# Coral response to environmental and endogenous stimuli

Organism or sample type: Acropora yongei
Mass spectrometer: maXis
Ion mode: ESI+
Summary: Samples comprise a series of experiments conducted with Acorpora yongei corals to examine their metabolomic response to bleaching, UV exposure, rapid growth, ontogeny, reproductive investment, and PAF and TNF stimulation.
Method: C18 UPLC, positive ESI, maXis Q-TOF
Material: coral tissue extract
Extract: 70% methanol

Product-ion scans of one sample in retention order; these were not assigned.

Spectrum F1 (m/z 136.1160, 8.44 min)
  121.091 : 100
  120.082 : 35
  106.068 : 26
  122.092 : 13
  95.060 : 12
  119.062 : 11
  121.005 : 9
  103.062 : 8
  105.060 : 8

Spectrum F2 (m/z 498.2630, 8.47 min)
  347.145 : 100
  313.149 : 76
  341.182 : 69
  342.184 : 49
  361.662 : 48
  498.260 : 46
  361.162 : 43
  97.031 : 26
  359.265 : 26
  159.117 : 25
  266.123 : 25
  226.956 : 23
  131.089 : 22
  227.952 : 22
  369.179 : 21
  493.285 : 20
  201.166 : 18
  331.155 : 18
  135.122 : 17
  332.160 : 17
  326.662 : 17
  348.153 : 17
  229.074 : 15
  129.055 : 15
  107.085 : 15
  314.156 : 15
  101.026 : 14
  323.161 : 14

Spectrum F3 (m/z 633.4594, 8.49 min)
  359.257 : 100
  331.229 : 96
  159.116 : 72
  119.087 : 56
  541.398 : 56
  129.056 : 50
  103.043 : 48
  283.251 : 47
  133.102 : 43
  145.100 : 39
  337.253 : 37
  201.162 : 37
  91.061 : 36
  161.129 : 35
  162.139 : 35
  165.128 : 34
  187.146 : 33
  196.121 : 32
  160.122 : 32
  296.218 : 32
  267.212 : 30
  271.240 : 30
  111.083 : 30
  171.121 : 30
  223.175 : 29
  163.146 : 29
  371.271 : 29
  523.389 : 28

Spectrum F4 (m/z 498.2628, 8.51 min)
  361.154 : 100
  347.146 : 70
  313.154 : 69
  226.955 : 47
  341.177 : 31
  228.057 : 31
  348.151 : 30
  121.104 : 29
  332.170 : 27
  210.049 : 26
  275.931 : 26
  97.029 : 26
  158.967 : 26
  169.059 : 25
  314.152 : 25
  418.223 : 24
  174.966 : 24
  356.161 : 24
  393.291 : 23
  402.749 : 23
  413.924 : 22
  241.040 : 20
  390.750 : 20
  449.232 : 20
  146.128 : 20
  416.134 : 20
  331.159 : 20
  414.917 : 20

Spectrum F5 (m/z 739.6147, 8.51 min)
  381.298 : 100
  382.302 : 53
  383.300 : 17
  216.188 : 10
  184.074 : 9
  380.884 : 9
  697.284 : 9
  330.909 : 8
  398.900 : 8
  681.504 : 8
  666.762 : 8
  674.457 : 8
  384.309 : 8
  417.804 : 7
  519.815 : 7
  483.344 : 7
  657.193 : 7
  185.077 : 7
  355.936 : 7
  489.273 : 7
  384.204 : 7
  541.771 : 6
  244.973 : 6
  379.270 : 6
  244.936 : 6
  264.967 : 6
  234.839 : 6
  380.266 : 6

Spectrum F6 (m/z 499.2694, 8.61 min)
  341.179 : 100
  342.182 : 57
  315.163 : 55
  361.151 : 29
  361.660 : 26
  226.951 : 24
  127.040 : 21
  348.151 : 18
  316.168 : 18
  370.174 : 15
  359.182 : 14
  496.835 : 14
  97.035 : 12
  267.126 : 12
  280.128 : 11
  349.149 : 11
  418.235 : 11
  159.128 : 11
  189.015 : 11
  213.129 : 11
  283.182 : 11
  134.107 : 11
  158.995 : 11
  493.127 : 11
  111.046 : 10
  129.071 : 10
  149.133 : 10
  163.069 : 10

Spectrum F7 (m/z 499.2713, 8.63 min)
  341.177 : 100
  361.157 : 41
  499.267 : 34
  342.183 : 29
  226.951 : 26
  348.152 : 24
  315.162 : 21
  348.654 : 19
  361.663 : 17
  418.232 : 13
  158.963 : 13
  333.244 : 12
  343.178 : 11
  316.164 : 10
  140.958 : 9
  147.081 : 9
  224.056 : 9
  345.171 : 9
  228.066 : 8
  357.655 : 8
  191.125 : 8
  352.157 : 8
  145.055 : 8
  421.084 : 8
  260.216 : 8
  349.164 : 8
  363.150 : 8
  220.055 : 7

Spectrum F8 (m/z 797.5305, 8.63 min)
  184.074 : 100
  333.242 : 72
  285.217 : 20
  121.102 : 19
  635.468 : 18
  257.153 : 18
  267.211 : 14
  495.289 : 14
  334.239 : 14
  133.103 : 13
  167.114 : 13
  163.147 : 12
  139.114 : 11
  104.109 : 10
  127.037 : 10
  148.119 : 10
  205.123 : 10
  310.196 : 10
  259.209 : 9
  119.086 : 9
  125.098 : 9
  161.137 : 9
  175.148 : 9
  235.143 : 9
  360.260 : 9
  387.264 : 9
  159.117 : 9
  173.133 : 9

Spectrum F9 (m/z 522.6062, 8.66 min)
  522.598 : 100
  309.176 : 20
  170.062 : 19
  348.930 : 18
  167.062 : 17
  135.009 : 17
  370.859 : 16
  444.805 : 15
  497.019 : 14
  188.135 : 12
  272.926 : 12
  298.940 : 12
  480.359 : 12
  137.056 : 12
  237.113 : 12
  442.073 : 11
  223.092 : 11
  337.106 : 11
  451.817 : 11
  520.372 : 11
  372.805 : 10
  303.152 : 10
  480.411 : 10
  314.910 : 9
  520.290 : 9
  385.175 : 8
  293.245 : 8
  358.862 : 8

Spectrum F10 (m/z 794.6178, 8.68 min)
  184.075 : 100
  185.076 : 32
  791.558 : 26
  792.562 : 21
  384.867 : 19
  794.615 : 18
  524.835 : 17
  308.914 : 16
  294.945 : 16
  706.690 : 16
  226.951 : 16
  732.465 : 15
  792.342 : 15
  171.117 : 14
  592.822 : 14
  186.082 : 14
  158.965 : 13
  731.490 : 12
  425.338 : 12
  586.805 : 11
  651.500 : 11
  791.508 : 11
  135.002 : 11
  369.936 : 11
  393.891 : 11
  428.319 : 10
  599.279 : 10
  638.800 : 10

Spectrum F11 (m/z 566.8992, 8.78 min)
  226.951 : 100
  294.940 : 53
  430.911 : 34
  158.967 : 30
  362.921 : 27
  386.301 : 19
  227.963 : 18
  464.305 : 18
  166.091 : 17
  392.238 : 17
  466.310 : 17
  317.221 : 15
  430.971 : 15
  299.904 : 15
  275.177 : 14
  398.855 : 14
  107.087 : 14
  564.370 : 14
  296.903 : 14
  169.095 : 13
  329.242 : 13
  365.102 : 13
  395.263 : 13
  544.753 : 13
  226.874 : 12
  445.334 : 12
  357.251 : 12
  565.278 : 11

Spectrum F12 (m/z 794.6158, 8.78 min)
  184.073 : 100
  226.954 : 31
  185.074 : 21
  792.471 : 18
  525.889 : 18
  437.187 : 15
  158.962 : 14
  328.852 : 14
  579.371 : 14
  781.178 : 14
  413.260 : 13
  732.501 : 13
  591.340 : 12
  733.519 : 12
  153.057 : 12
  512.408 : 12
  792.558 : 12
  467.264 : 12
  388.891 : 11
  791.525 : 11
  791.603 : 11
  270.981 : 11
  528.901 : 11
  309.201 : 10
  609.097 : 10
  747.486 : 10
  558.165 : 10
  539.263 : 9
